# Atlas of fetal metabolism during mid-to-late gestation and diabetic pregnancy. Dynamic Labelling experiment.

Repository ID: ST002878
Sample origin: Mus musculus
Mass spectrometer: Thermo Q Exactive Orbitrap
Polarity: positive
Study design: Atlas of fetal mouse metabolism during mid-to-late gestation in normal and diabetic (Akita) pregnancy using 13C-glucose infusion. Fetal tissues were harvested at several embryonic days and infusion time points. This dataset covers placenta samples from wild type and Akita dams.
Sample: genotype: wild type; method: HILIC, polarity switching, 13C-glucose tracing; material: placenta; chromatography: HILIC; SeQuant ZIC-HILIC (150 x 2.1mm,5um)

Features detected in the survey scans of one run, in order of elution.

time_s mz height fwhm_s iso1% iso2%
1182 344.8861 2.8e3 33 - -
1182 108.0444 2.8e3 36 - -
1186 234.0883 4.3e3 62 - -
1186 148.0600 3.9e3 39 - -
1186 171.1011 3.5e3 33 - -
1186 197.1165 3.2e3 107 - -
1186 144.0362 2.8e3 33 - -
1186 105.0699 2.7e3 26 - -
1189 394.8885 5.1e3 265 - -
1189 156.0417 3.9e3 72 - -
1189 112.1160 3.7e3 26 - -
1189 244.1172 3.0e3 29 - -
1192 400.8812 8.0e3 446 - -
1192 335.9433 5.4e3 370 - -
1192 356.8902 3.9e3 265 - -
1192 418.8913 3.3e3 81 - -
1192 393.9047 3.1e3 32 - -
1192 388.2523 3.0e3 43 - -
1195 110.1046 2.7e3 29 - -
1199 223.9795 4.8e3 403 - -
1199 133.0856 3.3e3 46 - -
1199 313.9324 2.7e3 55 - -
1199 163.1153 2.6e3 19 - -
1202 234.0884 4.8e3 65 - -
1202 139.0862 3.8e3 114 - -
1202 159.0760 3.1e3 65 - -
1202 567.9778 2.9e3 29 - -
1202 175.9971 2.8e3 16 - -
1208 113.0961 3.6e3 219 - -
1208 663.9647 3.5e3 212 - -
1208 452.3190 3.3e3 13 - -
1208 87.0443 3.2e3 55 - -
1208 174.1119 2.8e3 42 - -
1208 81.0451 2.7e3 26 - -
1208 516.8297 2.5e3 42 - -
1212 297.9590 2.2e4 453 - -
1212 151.0861 3.5e3 137 - -
1212 256.0580 3.3e3 36 - -
1212 472.8654 3.2e3 42 - -
1212 194.1364 2.6e3 13 - -
1215 102.0131 7.5e4 36 - -
1215 251.0536 1.0e4 476 - -
1215 112.0757 7.5e3 68 - -
1215 454.8686 5.0e3 475 - -
1215 446.1660 4.4e3 160 - -
1215 344.2264 3.6e3 362 - -
1215 198.1231 3.6e3 196 - -
1215 148.0600 3.6e3 72 - -
1215 209.1281 3.0e3 36 - -
1215 574.8148 2.7e3 32 - -
1218 554.8130 9.5e3 314 - -
1218 334.9094 8.9e3 343 - -
1218 120.0555 3.3e3 72 - -
1218 222.9454 3.1e3 26 - -
1221 274.9930 1.8e4 343 - -
1221 416.8704 8.6e3 327 - -
1221 199.9968 5.3e3 337 - -
1221 354.9082 3.6e3 42 - -
1221 394.8757 3.4e3 124 - -
1221 73.0652 3.0e3 88 - -
1225 261.1200 2.8e4 317 - -
1225 257.9667 2.6e4 413 - -
1225 378.8989 1.9e4 419 - -
1225 396.9142 3.4e3 29 - -
1225 140.0130 3.2e3 23 - -
1225 240.1219 3.0e3 85 - -
1225 315.9277 3.0e3 88 - -
1225 184.0963 2.8e3 23 - -
1225 76.0761 2.4e3 42 - -
1228 198.0004 7.0e4 419 - -
1228 351.9360 3.2e4 356 - -
1228 390.8757 8.5e3 334 - -
1228 312.8986 6.0e3 363 - -
1228 312.9431 5.7e3 304 - -
1228 496.8679 4.0e3 450 - -
1228 368.8937 3.8e3 98 - -
1228 471.8813 3.8e3 153 - -
1228 201.1116 3.6e3 39 - -
1231 144.0425 1.3e4 409 - -
1231 298.9137 2.4e3 23 - -
1234 353.9195 5.2e3 206 - -
1234 334.9595 4.4e3 324 - -
1238 256.9327 1.3e4 396 - -
1238 127.0500 9.3e3 330 - -
1238 569.9538 5.4e3 137 - -
1238 354.9172 3.3e3 144 - -
1238 264.1581 2.9e3 68 - -
1238 209.0594 2.8e3 62 - -
1241 233.9668 7.4e4 314 - -
1241 252.0479 1.0e4 476 - -
1241 294.9299 6.3e3 203 - -
1241 538.8370 5.2e3 363 - -
1241 206.0664 3.3e3 88 - -
1244 494.8474 1.2e4 219 - -
1244 171.1200 3.7e3 29 - -
1244 115.0865 3.5e3 157 - -
1244 98.0966 2.9e3 23 - -
1244 392.2857 2.6e3 59 - -
1247 212.1265 9.4e3 26 - -
1247 212.0604 6.1e3 82 - -
1247 278.9402 5.4e3 324 - -
1247 410.0163 4.4e3 127 - -
1247 231.1333 2.9e3 39 - -
1251 352.9199 3.8e4 426 - -
1251 256.9827 1.9e4 340 - -
1251 277.9565 8.0e3 284 - -
1251 315.0785 6.9e3 101 - -
1251 156.9739 6.7e3 297 - -
1251 346.9805 6.1e3 222 - -
1251 235.9637 4.9e3 284 - -
1251 556.8514 4.6e3 468 - -
1251 215.0156 4.4e3 85 - -
1251 445.1179 4.1e3 490 - -
1251 313.9324 3.6e3 62 - -
1251 240.1698 3.6e3 75 - -
1251 373.9435 3.2e3 29 - -
1251 198.9295 2.4e3 30 - -
1254 274.9430 6.6e4 413 - -
1254 311.9437 3.7e4 310 - -
1254 250.9933 1.1e4 301 - -
1254 199.9798 9.9e3 265 - -
1254 112.0757 9.2e3 128 - -
1254 254.0625 7.5e3 186 - -
1254 277.0938 5.6e3 176 - -
1254 431.8891 5.1e3 193 - -
1254 212.1182 4.6e3 59 - -
1254 126.0547 4.5e3 124 - -
1254 155.0811 4.2e3 245 - -
1254 393.9041 3.8e3 36 - -
1254 313.9821 3.6e3 180 - -
1254 262.1428 3.5e3 52 - -
1254 259.9636 3.1e3 127 - -
1254 105.0699 2.8e3 49 - -
1254 222.9625 2.7e3 29 - -
1254 170.0923 2.6e3 36 - -
1257 212.1028 4.5e4 265 - -
1257 293.9331 1.4e4 294 - -
1257 338.9064 1.0e4 317 - -
1257 234.9668 8.4e3 183 - -
1257 122.0027 7.5e3 235 - -
1257 198.9998 4.4e3 383 - -
1257 203.0521 3.2e3 29 - -
1257 195.1377 3.2e3 33 - -
1257 166.0858 3.1e3 88 - -
1257 134.0809 2.4e3 23 - -
1260 352.9362 3.9e3 147 - -
1260 144.0362 3.1e3 46 - -
1260 133.1009 3.0e3 23 - -
1260 255.2307 2.6e3 36 - -
1260 477.8713 2.6e3 20 - -
1264 318.9376 9.4e3 544 - -
1264 175.0000 4.5e3 297 - -
1264 329.9540 4.3e3 163 - -
1264 262.1233 4.3e3 147 - -
1267 215.0936 2.7e4 373 - -
1267 155.9898 2.5e4 310 - -
1267 273.9590 2.1e4 343 - -
1267 179.9899 1.8e4 393 - -
1267 156.9864 1.2e4 242 - -
1267 156.1015 7.1e3 356 - -
1267 242.1572 7.0e3 229 - -
1267 585.9882 5.0e3 436 - -
1267 656.2492 4.8e3 166 - -
1267 294.0551 4.2e3 55 - -
1267 663.9648 3.7e3 46 - -
1267 187.0961 3.7e3 114 - -
1267 108.0444 3.6e3 111 - -
1267 129.1271 3.5e3 95 - -
1267 418.8913 3.2e3 118 - -
1267 235.0742 2.9e3 36 - -
1267 191.1634 2.4e3 30 - -
1270 120.1018 4.5e4 91 - -
1270 423.1810 1.0e4 140 - -
1270 234.0883 5.4e3 29 - -
1270 212.0702 4.8e3 29 - -
1270 168.1014 3.9e3 180 - -
1270 200.1276 3.4e3 46 - -
1270 240.1219 3.0e3 72 - -
1274 251.9773 9.6e3 327 - -
1274 300.9215 8.5e3 330 - -
1274 155.0698 6.9e3 446 - -
1274 121.0267 5.2e3 251 - -
1274 290.9168 4.2e3 242 - -
1274 223.1682 3.0e3 33 - -
1277 234.9507 8.5e3 304 - -
1277 260.9422 5.6e3 209 - -
1277 173.0164 4.6e3 226 - -
1277 149.1168 3.8e3 79 - -
1277 215.0761 3.1e3 43 - -
1280 197.0164 5.4e4 327 - -
1280 212.0862 5.1e4 206 - -
1280 172.0962 1.0e4 564 - -
1280 453.8698 9.8e3 157 - -
1280 215.1018 6.3e3 212 - -
1280 216.0944 4.0e3 160 - -
1280 147.0760 3.8e3 23 - -
1280 142.0607 3.3e3 85 - -
1283 180.0022 1.3e4 317 - -
1283 140.0702 6.4e3 287 - -
1283 186.0450 5.2e3 304 - -
1283 170.0807 4.5e3 19 - -
1283 786.7791 3.0e3 23 - -
1287 276.9400 5.3e3 258 - -
1287 810.7372 4.8e3 314 - -
1287 187.1071 4.6e3 507 - -
1287 83.0859 3.3e3 26 - -
1287 202.1065 3.2e3 20 - -
1287 111.0917 3.1e3 85 - -
1287 282.2778 2.6e3 29 - -
1287 372.0317 2.6e3 29 - -
1290 120.1018 5.0e4 36 7 -
1290 216.9528 7.5e3 225 - -
1290 572.8240 6.3e3 212 - -
1290 332.1840 3.9e3 209 - -
1290 209.0593 3.4e3 69 - -
1290 201.1116 2.9e3 36 - -
1293 240.1414 1.9e4 463 - -
1293 138.0546 6.5e3 560 - -
1293 225.1226 5.0e3 340 - -
1293 213.1110 4.1e3 121 - -
1293 175.9971 3.6e3 59 - -
1293 573.8180 3.4e3 26 - -
1293 439.8394 3.3e3 43 - -
1293 224.1269 3.3e3 79 - -
1293 112.1081 2.7e3 36 - -
1296 212.0838 5.6e4 347 - -
1296 219.1736 1.5e4 567 - -
1296 78.0134 9.7e3 252 - -
1296 545.9964 8.6e3 327 - -
1296 690.7936 7.3e3 347 - -
1296 454.8543 5.0e3 281 - -
1296 476.8357 4.6e3 291 - -
1296 112.0393 3.5e3 29 - -
1300 100.0395 7.2e3 473 - -
1300 360.9010 5.6e3 255 - -
1300 160.9665 3.7e3 157 - -
1300 198.9960 3.0e3 36 - -
1300 238.9340 3.0e3 43 - -
1300 196.0963 2.7e3 20 - -
1303 174.0004 6.7e4 333 - -
1303 241.1536 4.2e4 469 - -
1303 163.0289 3.7e4 330 - -
1303 445.1631 2.3e4 219 - -
1303 174.9844 1.0e4 297 - -
1303 212.0747 8.7e3 121 - -
1303 450.0088 7.1e3 337 - -
1303 101.0711 6.7e3 294 - -
1303 138.0910 4.5e3 23 - -
1303 234.0640 4.3e3 43 - -
1303 227.2002 2.6e3 30 - -
1306 102.0131 7.5e4 26 - -
1306 145.0184 5.6e4 284 - -
1306 96.0238 1.7e4 265 - -
1306 212.1110 1.1e4 173 - -
1306 162.0449 1.1e4 209 - -
1306 156.0023 5.9e3 281 - -
1306 222.9951 5.2e3 264 - -
1306 344.2265 4.6e3 62 - -
1306 313.9405 3.8e3 261 - -
1306 204.1223 3.8e3 36 - -
1306 290.9168 3.8e3 33 - -
1306 183.1376 3.6e3 304 - -
1306 220.9241 3.6e3 105 - -
1306 133.0856 3.6e3 66 - -
1306 121.1051 3.4e3 43 - -
1306 421.1711 3.3e3 92 - -
1306 174.0130 3.0e3 36 - -
1306 244.1172 2.7e3 30 - -
1309 80.0249 4.9e3 778 - -
1309 152.0701 3.9e3 222 - -
1309 188.0913 3.2e3 69 - -
1309 96.0639 3.1e3 92 - -
1309 382.8747 2.4e3 23 - -
1309 438.8531 2.4e3 20 - -
1316 212.1081 2.1e4 304 - -
1316 212.0777 1.3e4 180 - -
1316 212.1142 8.0e3 138 - -
1316 340.9143 3.7e3 118 - -
1316 194.1364 3.4e3 111 - -
1316 85.0763 3.4e3 26 - -
1319 275.9425 7.7e3 330 - -
1319 95.0398 4.2e3 193 - -
1319 353.9194 4.0e3 23 - -
1319 165.0906 3.3e3 153 - -
1319 238.1788 3.1e3 33 - -
1319 235.0743 2.9e3 56 - -
1323 198.1231 3.3e3 36 - -
1326 195.0872 2.4e4 354 - -
1326 360.8627 1.0e4 527 - -
1326 393.9043 3.8e3 56 - -
1326 354.2087 3.8e3 108 - -
1326 439.8391 3.2e3 33 - -
1326 149.0956 3.0e3 56 - -
1329 120.1018 4.7e4 20 - -
1329 212.0602 7.7e3 46 - -
1329 143.0699 4.4e3 297 - -
1329 244.9444 4.2e3 255 - -
1332 145.0184 5.3e4 43 - -
1332 121.0187 3.6e4 239 - -
1332 219.9822 1.9e4 376 - -
1332 297.9246 6.0e3 399 - -
1332 612.8157 5.4e3 353 - -
1332 212.0719 5.3e3 65 - -
1332 153.1018 4.8e3 183 - -
1332 217.0057 4.6e3 196 - -
1332 322.9039 4.4e3 39 - -
1332 388.2523 3.7e3 39 - -
1332 184.0633 3.5e3 62 - -
1332 567.9780 3.0e3 13 - -
1336 102.0131 7.2e4 20 - -
1336 296.9249 6.0e4 432 - -
1336 422.8629 1.1e4 544 - -
1336 338.8936 8.6e3 281 - -
1336 178.9683 8.0e3 238 - -
1336 139.0862 4.0e3 115 - -
1336 594.8055 3.5e3 33 - -
1336 97.0078 3.5e3 23 - -
1339 196.0800 1.4e4 319 - -
1339 103.0867 3.5e3 30 - -
1339 184.0963 3.0e3 85 - -
1339 212.0676 3.0e3 36 - -
1339 159.0760 2.6e3 33 - -
1342 378.8734 1.4e4 460 - -
1342 188.0239 9.7e3 193 - -
1342 278.9270 8.9e3 268 - -
1342 209.1281 3.8e3 20 - -
1342 187.0961 3.6e3 39 - -
1342 151.0750 2.8e3 82 - -
1342 198.9960 2.8e3 26 - -
1346 196.9664 2.8e4 360 - -
1346 139.0290 1.7e4 222 - -
1346 156.0417 4.0e3 111 - -
1346 264.1582 3.8e3 112 - -
1346 294.0550 3.6e3 46 - -
1346 85.0400 3.4e3 43 - -
1346 201.1116 3.2e3 36 - -
1346 200.1276 2.9e3 46 - -
1346 118.9894 2.5e3 26 - -
1349 102.0131 5.8e4 23 - -
1349 120.1018 4.4e4 39 - -
1349 200.9498 1.0e4 102 - -
1349 136.0753 8.4e3 243 - -
1349 141.0654 7.6e3 310 - -
1349 178.9556 7.3e3 271 - -
1349 444.8449 7.3e3 55 - -
1349 240.9425 6.7e3 39 - -
1349 165.0082 6.5e3 163 - -
1349 195.9822 4.6e3 271 - -
1349 266.9135 4.5e3 92 - -
1349 298.9218 4.4e3 278 - -
1349 382.8440 3.8e3 26 - -
1349 85.0651 3.7e3 108 - -
1349 544.8038 3.5e3 36 - -
1349 181.0855 3.1e3 39 - -
1349 462.8550 3.0e3 29 - -
1349 256.1646 3.0e3 56 - -
1352 218.9480 4.4e4 88 - -
1352 300.8962 1.6e4 49 - -
1352 362.8962 1.6e4 69 - -
1352 400.8552 1.1e4 33 - -
1352 366.8678 8.9e3 42 - -
1352 232.0396 8.1e3 189 - -
1352 278.9142 5.2e3 373 - -
1352 300.9088 4.9e3 49 - -
1352 550.8100 4.6e3 33 - -
1352 280.1202 4.2e3 46 - -
1352 140.0814 3.9e3 163 - -
1352 344.8860 3.7e3 42 - -
1352 73.0652 3.7e3 115 - -
1355 240.9295 1.3e4 29 - -
1355 89.0712 9.9e3 285 - -
1355 143.1062 9.8e3 462 - -
1355 322.8780 7.9e3 33 - -
1355 284.9194 7.8e3 36 - -
1355 466.8267 5.5e3 26 - -
1355 422.8370 5.5e3 29 - -
1355 262.9117 5.0e3 39 - -
1355 184.9193 3.4e3 36 - -
1355 528.8266 2.8e3 16 - -
1355 279.1001 2.6e3 20 - -
1359 388.8496 8.9e3 16 - -
1359 467.9856 4.7e3 20 - -
1359 488.8083 4.5e3 20 - -
1359 169.0966 4.3e3 255 - -
1359 472.8314 4.2e3 13 - -
1359 266.8960 4.1e3 20 - -
1359 572.7900 3.9e3 16 - -
1359 202.9332 3.6e3 20 - -
1362 140.9711 6.0e4 39 - -
1362 142.0052 1.2e4 147 - -
1362 306.9009 7.4e3 30 - -
1362 115.0501 7.2e3 223 - -
1362 126.0546 5.6e3 56 - -
1362 128.0816 4.7e3 590 - -
1362 494.8135 4.7e3 13 - -
1362 280.9345 3.8e3 13 - -
1362 312.9063 3.4e3 13 - -
1362 179.1061 3.3e3 23 - -
1365 286.9271 1.9e4 57 - -
1365 188.1751 1.0e4 79 - -
